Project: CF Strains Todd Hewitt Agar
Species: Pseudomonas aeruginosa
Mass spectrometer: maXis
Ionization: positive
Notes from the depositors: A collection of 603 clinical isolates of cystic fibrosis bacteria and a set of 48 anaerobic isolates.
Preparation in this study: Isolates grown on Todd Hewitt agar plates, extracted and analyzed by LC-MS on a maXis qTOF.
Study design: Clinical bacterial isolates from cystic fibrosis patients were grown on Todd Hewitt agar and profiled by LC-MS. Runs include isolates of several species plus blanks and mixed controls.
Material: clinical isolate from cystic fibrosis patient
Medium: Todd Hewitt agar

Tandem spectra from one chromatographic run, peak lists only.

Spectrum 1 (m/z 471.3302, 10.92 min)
# large, > 15 %
80.947,190.031,469.325,469.387,471.329
# small, ≤ 15 %
107.964,137.132,176.063,193.125,200.876,240.226,286.972,299.152,301.156,302.769,371.169,396.346,400.389,413.215,425.283,427.298,468.335

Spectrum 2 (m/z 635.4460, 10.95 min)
# large, > 15 %
197.090,311.317,333.207,523.322,553.386,633.432,635.451
# small, ≤ 15 %
179.178,241.166,275.112,296.298,335.177,391.189,392.275,416.336,421.205,421.271,461.308,523.438,576.571,619.010,632.445

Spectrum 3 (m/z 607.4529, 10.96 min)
# large, > 15 %
363.245,409.294,437.322,607.450
# small, ≤ 15 %
121.102,130.158,185.884,233.079,239.159,281.296,283.261,292.236,313.185,363.250,382.268,389.263,409.895,419.208,419.311,438.332,604.419,605.347

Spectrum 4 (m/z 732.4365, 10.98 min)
# large, > 15 %
730.521,732.438
# small, ≤ 15 %
87.042,169.046,177.116,184.078,239.090,241.147,258.143,260.168,274.189,288.198,320.151,393.266,526.268,527.270,574.315,618.436,657.384,676.372,698.934,705.798

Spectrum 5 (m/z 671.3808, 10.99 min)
# large, > 15 %
669.419,671.383
# small, ≤ 15 %
63.040,115.079,115.109,165.926,246.143,284.267,300.980,307.178,372.157,445.293,467.266,479.032,537.526,562.679,567.409,603.455,622.422,646.426,668.444,669.329

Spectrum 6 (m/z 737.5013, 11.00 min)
# large, > 15 %
391.281,392.280,526.263,527.270,733.439,734.439,734.530,735.469,737.497
# small, ≤ 15 %
238.835,239.088,240.093,259.171,274.179,288.187,393.232,563.364,677.379,697.027,697.469,699.437,733.975

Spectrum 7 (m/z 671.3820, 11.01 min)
# large, > 15 %
669.426,671.379
# small, ≤ 15 %
117.080,125.134,138.907,181.156,192.071,193.869,199.130,231.071,276.152,286.174,309.279,323.253,355.103,360.224,372.237,396.310,451.025,495.819,503.302,518.008

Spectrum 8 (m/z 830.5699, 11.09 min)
# large, > 15 %
334.167,828.564,830.570
# small, ≤ 15 %
99.079,166.128,172.995,226.950,242.151,244.157,278.153,286.180,304.170,316.101,376.247,424.298,465.307,523.487,718.448,759.581,770.547,771.552,829.052

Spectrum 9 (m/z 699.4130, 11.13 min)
# large, > 15 %
699.413
# small, ≤ 15 %
87.044,118.093,119.084,153.123,186.123,187.071,188.084,211.040,311.317,314.147,380.238,398.775,576.414,589.304,590.306,610.400,614.996,645.367,646.368,676.580,697.611

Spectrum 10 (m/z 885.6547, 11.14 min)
# large, > 15 %
131.037,202.109,467.211,497.338,509.407,793.551,834.423,880.222,881.620,882.577,885.651
# small, ≤ 15 %
175.135,176.129,298.962,427.277,431.285,454.248,693.421,718.520,816.370,819.606,881.789

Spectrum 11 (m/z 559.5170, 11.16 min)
# large, > 15 %
87.048,89.062,107.086,107.985,119.083,176.066,224.865,226.956,284.159,287.189,297.172,308.314,325.322,457.280,471.343,490.978,515.320,521.456,556.574,557.436,557.492,559.522

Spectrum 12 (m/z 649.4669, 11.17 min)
# large, > 15 %
176.061,213.077,286.177,537.345,647.445,649.464
# small, ≤ 15 %
195.066,211.059,288.195,317.169,459.188,477.312,479.260,492.530,535.325,561.321,589.448,590.445,591.062,636.763,646.414,646.591

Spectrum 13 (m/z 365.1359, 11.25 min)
# large, > 15 %
161.021,162.994,183.185,218.119,225.873,268.929,282.287,324.366,337.142,349.313,363.150,363.207,365.134

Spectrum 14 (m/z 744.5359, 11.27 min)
# large, > 15 %
308.149,684.519,742.522,744.539
# small, ≤ 15 %
117.091,158.122,177.111,217.151,223.088,226.955,251.102,264.202,272.024,305.174,371.183,476.310,563.362,574.267,590.346,611.500,701.422,740.603

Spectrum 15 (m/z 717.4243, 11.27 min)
# large, > 15 %
497.275,498.282,715.525,717.414
# small, ≤ 15 %
118.091,170.084,194.157,195.138,244.135,265.254,274.693,312.037,441.227,455.196,499.283,499.370,577.129,577.514,648.458,660.351,661.362,715.414

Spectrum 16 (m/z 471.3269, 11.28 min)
# large, > 15 %
116.047,469.386,471.330
# small, ≤ 15 %
147.069,175.030,177.064,180.060,184.892,184.980,212.240,226.943,248.033,252.989,279.166,284.307,287.187,356.126,371.163,425.337,468.405,468.480,468.544

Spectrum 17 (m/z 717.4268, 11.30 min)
# large, > 15 %
260.161,497.278,498.282,577.512,661.383,713.962,715.508,717.427
# small, ≤ 15 %
102.093,175.152,243.940,265.253,354.232,357.953,377.052,400.182,459.226,487.331,490.283,497.357,500.283,546.255

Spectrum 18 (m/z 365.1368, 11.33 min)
# large, > 15 %
82.103,153.087,162.051,181.086,183.182,184.886,256.263,263.112,322.310,324.330,339.680,362.238,363.321

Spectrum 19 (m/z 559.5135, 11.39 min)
# large, > 15 %
83.089,116.082,174.014,329.225,508.336,515.315,517.345,557.450,557.486,559.513
# small, ≤ 15 %
107.084,160.038,184.889,195.100,223.880,364.155,371.261,378.408,406.226,435.100,518.367,541.549

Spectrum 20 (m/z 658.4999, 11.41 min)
# large, > 15 %
225.071,432.235,544.367,546.372,589.465,656.482,658.499
# small, ≤ 15 %
81.034,217.086,281.049,285.022,312.033,320.122,414.213,438.198,438.506,544.411,544.453,547.369,576.891,591.497,601.432

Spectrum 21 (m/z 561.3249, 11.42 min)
# large, > 15 %
90.977,100.078,231.065,515.312,515.359,516.325,558.518,559.384,559.512,561.324
# small, ≤ 15 %
84.087,109.103,110.033,141.092,258.118,261.168,281.294,310.305,316.657,355.879,457.273,540.397

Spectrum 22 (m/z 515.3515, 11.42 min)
# large, > 15 %
121.089,176.065,194.140,271.245,372.168,469.228,512.518,513.413,515.354
# small, ≤ 15 %
162.991,212.095,228.233,242.845,364.970,374.961,424.434,449.342,455.320,470.330,478.853,498.438,513.329

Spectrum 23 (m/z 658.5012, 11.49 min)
# large, > 15 %
658.498
# small, ≤ 15 %
149.128,151.074,153.121,186.126,216.915,225.083,225.106,292.892,304.116,322.189,349.232,370.234,390.408,434.250,515.659,546.372,547.007,547.373,621.412,655.408,656.485

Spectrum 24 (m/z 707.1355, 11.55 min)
# large, > 15 %
258.149,260.165,261.167,705.132,707.136
# small, ≤ 15 %
102.130,131.070,156.021,157.120,175.131,200.120,204.039,216.924,231.094,238.732,371.153,372.251,435.754,437.295,474.105,705.224,705.521

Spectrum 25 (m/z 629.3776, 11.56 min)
# large, > 15 %
629.376
# small, ≤ 15 %
90.978,132.993,158.970,216.919,232.975,255.222,280.076,326.686,356.257,358.350,370.352,390.851,456.109,519.371,528.079,557.054,560.985,569.538,591.419,625.920,627.448

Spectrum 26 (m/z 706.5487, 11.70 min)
# large, > 15 %
260.163,261.168
# small, ≤ 15 %
200.946,227.207,242.963,252.281,258.151,260.211,262.172,287.022,288.189,343.007,471.344,496.323,523.965,531.308,621.432,702.433,703.427,703.519,703.564,704.465

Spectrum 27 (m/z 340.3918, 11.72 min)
# large, > 15 %
190.035,340.391
# small, ≤ 15 %
101.121,107.962,129.897,163.983,175.067,176.063,188.067,189.099,195.083,196.134,278.227,298.162,338.285,338.348

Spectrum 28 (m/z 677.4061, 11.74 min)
# large, > 15 %
154.976,183.063,215.173,232.139,249.175,286.686,497.277,531.468,567.321,606.292,620.426,632.397,648.424,673.492,674.405,677.404
# small, ≤ 15 %
512.271,513.247,631.618,641.578,642.410,675.366

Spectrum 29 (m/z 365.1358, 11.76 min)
# large, > 15 %
115.050,183.187,198.256,212.243,319.948,325.326,336.171,362.374,363.173

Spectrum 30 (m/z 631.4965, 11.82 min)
# large, > 15 %
418.248,474.310,475.316,530.376,531.380,586.438,587.434
# small, ≤ 15 %
158.956,238.098,281.290,362.291,392.418,418.304,419.309,474.377,476.313,477.321,530.494,532.386,550.440,589.416,629.801

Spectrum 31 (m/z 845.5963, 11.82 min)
# large, > 15 %
258.149,260.163,261.165
# small, ≤ 15 %
87.047,106.962,117.093,194.884,203.125,221.080,259.144,262.172,297.284,586.473,586.789,601.417,608.413,643.993,758.007,843.493,843.596,844.052,845.607

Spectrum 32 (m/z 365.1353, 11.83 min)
# large, > 15 %
90.977,96.107,97.106,105.032,111.057,132.109,137.095,142.173,150.132,161.026,162.052,163.027,172.056,176.069,192.121,209.884,216.151,277.141,308.221,311.710,363.156,365.140

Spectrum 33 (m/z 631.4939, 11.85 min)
# large, > 15 %
474.311,475.313,530.370,531.375,586.432,587.434
# small, ≤ 15 %
134.023,151.976,213.110,215.143,241.750,418.248,419.255,478.836,557.494,588.448,628.079,628.412,628.761,629.084,629.419,629.581

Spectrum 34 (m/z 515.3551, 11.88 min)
# large, > 15 %
147.072,158.965,283.253,318.794,445.310,513.424,515.355
# small, ≤ 15 %
124.115,175.038,175.949,177.053,213.982,226.953,242.926,371.156,387.284,396.413,488.863,490.658,513.267,513.364,513.491

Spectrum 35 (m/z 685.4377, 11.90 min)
# large, > 15 %
123.116,216.916,244.056,280.021,301.050,359.026,365.230,505.329,615.476,659.595,683.432,685.440
# small, ≤ 15 %
133.084,153.084,155.076,226.958,362.012,409.273,429.095,430.294,610.392,621.463

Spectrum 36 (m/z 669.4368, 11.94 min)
# large, > 15 %
87.045,158.958,164.115,226.950,231.056,258.157,310.283,311.291,395.792,530.375,587.423,667.450,669.435
# small, ≤ 15 %
83.060,119.048,200.952,231.080,283.153,410.282,503.877,586.428,634.443

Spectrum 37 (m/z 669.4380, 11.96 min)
# large, > 15 %
311.289,669.438
# small, ≤ 15 %
90.980,140.955,175.141,175.978,176.068,187.074,226.956,277.213,288.193,299.296,310.963,383.190,446.977,465.528,485.366,613.316,646.426,646.912,666.453,667.633

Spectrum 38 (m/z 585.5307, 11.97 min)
# large, > 15 %
176.061,283.265,418.814,474.312,475.316,529.459,530.372,585.528
# small, ≤ 15 %
99.114,131.841,175.046,225.945,245.131,278.108,306.130,336.963,362.185,515.487,560.508,570.411,583.362,583.464

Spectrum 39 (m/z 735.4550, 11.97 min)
# large, > 15 %
118.061,216.923,226.948,280.134,286.180,286.232,288.194,289.196,423.424,604.003,735.456
# small, ≤ 15 %
120.975,157.122,197.040,229.066,260.169,361.308,390.337,395.139,518.946,549.339,733.543

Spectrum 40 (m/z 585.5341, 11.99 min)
# large, > 15 %
474.318,585.531
# small, ≤ 15 %
101.069,137.135,159.961,162.054,176.065,211.026,213.012,242.283,329.236,357.145,372.154,419.254,465.199,475.315,476.312,530.422,582.291,583.389,583.490,583.572

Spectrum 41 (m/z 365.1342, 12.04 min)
# large, > 15 %
51.024,90.975,129.990,154.826,158.964,161.013,162.125,166.157,184.186,203.823,214.966,224.772,226.965,229.084,231.062,317.210,322.696,323.178

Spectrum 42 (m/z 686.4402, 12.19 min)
# large, > 15 %
87.045,176.065,177.111,181.961,216.920,233.179,236.221,242.288,288.197,305.163,330.990,346.783,420.275,497.268,501.304,545.881,582.528,585.516,643.436,684.433,684.638,686.437

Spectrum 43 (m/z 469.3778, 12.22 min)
# large, > 15 %
123.078,129.148,137.164,157.087,172.120,220.137,227.210,252.010,270.306,281.029,287.174,341.201,342.157,342.197,355.078,358.866,404.363,425.331,452.169,466.484,467.266,469.382

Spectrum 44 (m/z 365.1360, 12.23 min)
# large, > 15 %
90.975,107.081,158.961,162.051,163.050,184.887,197.046,300.167,310.175,325.728,363.131,363.245

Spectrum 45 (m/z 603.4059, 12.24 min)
# large, > 15 %
100.108,134.019,163.025,210.039,218.868,234.900,243.065,244.123,304.276,326.298,331.171,357.152,457.355,527.426,584.460,599.513,600.430,600.549,601.414,601.467,601.525,603.406

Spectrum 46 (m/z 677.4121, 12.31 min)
# large, > 15 %
184.098,259.114,343.127,365.969,446.989,449.282,511.423,551.357,563.476,661.365,673.971,674.526,677.412
# small, ≤ 15 %
175.951,260.162,293.132,309.285,443.268,447.127,467.222,495.260,675.473

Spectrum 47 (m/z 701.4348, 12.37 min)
# large, > 15 %
131.033,148.953,226.950,233.172,247.976,336.382,391.256,620.416,645.382,698.947,699.633,701.433
# small, ≤ 15 %
143.067,151.102,157.121,213.123,229.995,344.949,361.163,371.236,631.365,699.485

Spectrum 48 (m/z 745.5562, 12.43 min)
# large, > 15 %
123.114,175.035,200.116,242.281,285.923,312.294,358.156,395.132,478.320,487.336,660.969,701.431,701.474,702.439,719.455,739.071,743.666,745.560
# small, ≤ 15 %
286.186,287.192,481.303,633.428

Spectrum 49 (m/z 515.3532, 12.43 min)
# large, > 15 %
158.964,176.065,243.944,513.407,515.353
# small, ≤ 15 %
90.977,101.057,107.086,120.984,226.949,255.234,256.262,274.292,283.267,301.063,311.293,313.201,315.276,431.678,457.373,471.294,512.505

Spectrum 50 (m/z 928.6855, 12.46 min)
# large, > 15 %
186.127,226.953,288.203,371.096,926.678,928.687
# small, ≤ 15 %
117.093,123.123,153.816,246.147,260.160,262.159,296.993,341.265,359.022,421.022,430.073,589.136,756.973,757.543,925.539,926.820

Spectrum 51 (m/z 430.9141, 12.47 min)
# large, > 15 %
90.977,158.964,161.013,226.950,311.285,371.163,429.284
# small, ≤ 15 %
103.982,107.972,197.037,221.050,271.062,283.193,295.040,302.213,325.054,329.181,365.131,386.205,397.106,428.335,428.376

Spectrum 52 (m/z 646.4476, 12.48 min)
# large, > 15 %
101.097,117.091,157.102,158.962,175.128,200.117,202.123,226.957,228.817,244.163,254.151,258.154,273.185,288.193,322.711,481.433,532.020,547.459,554.641,627.080,627.413,632.417

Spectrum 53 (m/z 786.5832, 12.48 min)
# large, > 15 %
117.091,124.085,130.159,200.113,216.926,226.952,229.006,243.937,260.164,286.959,310.164,313.056,389.250,394.188,455.389,468.213,582.592,583.490,672.590,763.496,784.562,786.583

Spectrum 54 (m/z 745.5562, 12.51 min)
# large, > 15 %
521.303,633.434,745.558
# small, ≤ 15 %
87.045,150.064,151.098,175.029,181.951,186.129,203.127,246.072,273.256,340.149,510.557,538.278,634.438,663.423,702.422,706.882,716.944,743.974,744.033

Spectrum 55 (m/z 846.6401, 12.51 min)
# large, > 15 %
117.090,576.877,647.438,843.663,844.056,844.509,845.101,846.635
# small, ≤ 15 %
264.181,268.176,293.192,371.797,444.958,449.060,471.816,505.436,555.863,575.112,604.477,640.018,667.238,734.511

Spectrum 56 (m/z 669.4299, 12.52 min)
# large, > 15 %
198.256,226.950,265.831,302.157,398.378,563.982,667.554,669.438
# small, ≤ 15 %
51.976,130.160,197.071,206.136,238.279,255.166,363.954,380.270,466.957,473.289,492.531,603.505,626.666,633.412

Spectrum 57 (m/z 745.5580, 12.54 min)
# large, > 15 %
745.557
# small, ≤ 15 %
71.966,106.019,155.976,167.083,203.122,218.919,226.949,239.057,287.178,290.215,290.940,311.297,383.176,444.975,447.272,523.333,633.430,634.440,635.456,722.471,742.614

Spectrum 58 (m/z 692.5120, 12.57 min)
# large, > 15 %
218.924,226.948,250.290,428.828,515.491,551.506,647.453,648.472,648.555,689.494,690.417,690.506,692.511
# small, ≤ 15 %
282.283,307.213,392.972,432.384,524.826,535.316,591.502,597.512,672.573

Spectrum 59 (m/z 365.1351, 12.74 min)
# large, > 15 %
87.066,90.982,112.113,135.006,150.027,163.004,163.993,209.084,235.163,295.112,310.315,312.680,316.021,329.160,333.346,363.204

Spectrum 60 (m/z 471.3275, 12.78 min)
# large, > 15 %
89.060,106.981,116.067,161.016,170.965,172.113,184.891,194.074,206.899,212.230,230.249,273.062,284.260,337.095,384.141,442.425,454.435,468.460,471.326
# small, ≤ 15 %
184.980,288.200,387.174

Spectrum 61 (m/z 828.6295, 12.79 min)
# large, > 15 %
157.100,183.109,216.932,227.960,392.280,762.515,828.628
# small, ≤ 15 %
111.040,165.105,207.141,243.931,303.025,339.145,362.923,420.170,464.851,560.381,575.160,575.424,645.447,693.899,772.663

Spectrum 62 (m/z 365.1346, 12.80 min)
# large, > 15 %
86.096,90.976,122.944,183.193,184.888,185.077,195.110,206.153,213.002,264.904,284.294,284.327,286.924,324.329,348.199,363.149,363.202

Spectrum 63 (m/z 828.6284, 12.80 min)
# large, > 15 %
254.145,355.070,391.279,392.283,575.419,828.628
# small, ≤ 15 %
111.048,175.975,194.120,225.036,280.159,296.745,316.197,325.153,350.227,430.100,480.317,481.331,526.279,576.442,618.144,820.649
